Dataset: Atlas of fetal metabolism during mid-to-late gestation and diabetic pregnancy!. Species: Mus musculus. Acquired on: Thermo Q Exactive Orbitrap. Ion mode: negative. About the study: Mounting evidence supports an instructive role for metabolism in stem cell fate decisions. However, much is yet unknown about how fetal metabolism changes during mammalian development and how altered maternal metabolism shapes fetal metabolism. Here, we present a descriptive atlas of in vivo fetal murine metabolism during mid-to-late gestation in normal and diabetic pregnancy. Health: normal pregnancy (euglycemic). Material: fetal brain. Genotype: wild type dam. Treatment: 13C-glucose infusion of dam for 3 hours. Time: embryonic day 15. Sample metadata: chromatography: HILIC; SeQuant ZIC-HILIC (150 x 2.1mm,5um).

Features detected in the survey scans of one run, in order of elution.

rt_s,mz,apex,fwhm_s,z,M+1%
113,183.0288,1.1e5,48,-,-
113,222.0429,9.5e4,12,-,-
113,253.0709,7.0e4,12,-,-
113,200.0917,4.8e4,12,-,-
113,213.1120,4.7e4,15,-,-
113,241.1071,4.6e4,22,-,-
116,171.1012,1.5e5,24,-,-
116,227.1761,1.5e5,27,-,-
116,188.0373,1.5e5,9,-,-
116,173.1169,1.3e5,15,-,-
116,187.1325,8.9e4,21,-,-
116,127.0748,8.1e4,18,-,-
116,145.1218,7.3e4,12,-,-
116,145.0854,6.1e4,16,-,-
116,185.0264,5.6e4,30,-,-
116,243.1227,3.7e4,18,-,-
119,183.1013,2.2e5,12,-,-
119,218.0480,9.2e4,9,-,-
119,201.1119,8.5e4,31,-,-
119,903.9617,8.0e4,12,-,-
119,187.0960,7.8e4,21,-,-
119,152.0701,7.2e4,16,-,-
119,163.0151,7.2e4,16,-,-
119,185.0803,7.1e4,18,-,-
119,917.4753,6.7e4,15,-,-
119,169.0857,5.8e4,31,-,-
119,197.0806,5.3e4,9,-,-
119,213.0762,4.5e4,22,-,-
119,227.0913,4.2e4,38,-,-
119,216.0865,4.1e4,19,-,-
119,175.0960,3.9e4,16,-,-
119,229.1072,3.1e4,16,-,-
119,239.0914,2.8e4,22,-,-
122,254.6969,2.2e5,10,-,-
122,199.0057,2.1e5,19,-,-
122,172.0964,1.7e5,13,-,-
122,248.0951,1.4e5,12,-,-
122,145.0490,1.3e5,57,-,-
122,200.1279,8.9e4,16,-,-
122,159.0647,7.9e4,47,-,-
122,226.1073,6.9e4,22,-,-
122,173.0805,6.2e4,41,-,-
122,233.1018,6.0e4,27,-,-
122,215.0912,4.8e4,44,-,-
122,170.0808,4.0e4,41,-,-
122,243.0863,2.5e4,54,-,-
125,188.0914,1.9e5,28,-,-
125,116.9269,9.6e4,16,-,-
125,182.9543,9.2e4,22,-,-
125,140.0701,8.0e4,80,-,-
125,310.1287,4.6e4,25,-,-
125,201.0755,4.2e4,73,-,-
125,143.9140,3.5e4,22,-,-
125,242.1024,3.0e4,64,-,-
125,173.0439,3.0e4,93,-,-
125,224.0819,2.1e4,130,-,-
128,170.1000,7.0e4,44,-,-
128,156.0651,4.8e4,92,-,-
128,182.9300,3.9e4,83,-,-
128,191.1013,3.6e4,25,-,-
128,182.9737,3.6e4,301,-,-
128,249.0870,3.1e4,45,-,-
128,151.0384,2.9e4,32,-,-
128,876.5193,2.6e4,28,-,-
128,194.0480,2.3e4,28,-,-
128,174.9858,2.2e4,12,-,-
131,186.1121,1.6e5,54,-,-
131,179.0101,1.6e5,22,-,-
131,115.0385,1.4e5,89,-,-
131,126.0004,5.8e4,31,-,-
131,178.0495,4.5e4,44,-,-
131,665.2989,4.0e4,12,-,-
131,103.0749,3.5e4,22,-,-
131,185.0439,2.2e4,73,-,-
135,91.0205,2.1e5,22,-,-
135,184.9665,5.0e4,19,-,-
135,242.0061,3.1e4,22,-,-
135,231.1339,2.6e4,48,-,-
138,121.0104,9.3e4,28,-,-
138,149.0262,5.6e4,38,-,-
138,121.0086,4.5e4,9,-,-
138,139.0055,4.0e4,89,-,-
138,904.5492,2.0e4,35,-,-
138,188.0336,1.9e4,42,-,-
138,271.0939,1.8e4,12,-,-
138,231.0864,1.6e4,19,-,-
138,275.1027,1.5e4,38,-,-
141,121.0452,1.2e5,28,-,-
141,296.0811,1.1e5,32,-,-
141,121.0347,6.4e4,19,-,-
141,99.0436,3.8e4,51,-,-
141,192.1017,1.4e4,22,-,-
141,307.1653,1.3e4,74,-,-
144,77.0379,6.0e4,32,-,-
144,232.1179,4.7e4,51,-,-
144,273.0290,1.8e4,39,-,-
147,176.0373,2.1e5,42,1,15
147,121.0622,1.6e5,22,1,10
147,121.0440,1.5e5,16,1,16
147,121.0338,6.9e4,29,-,-
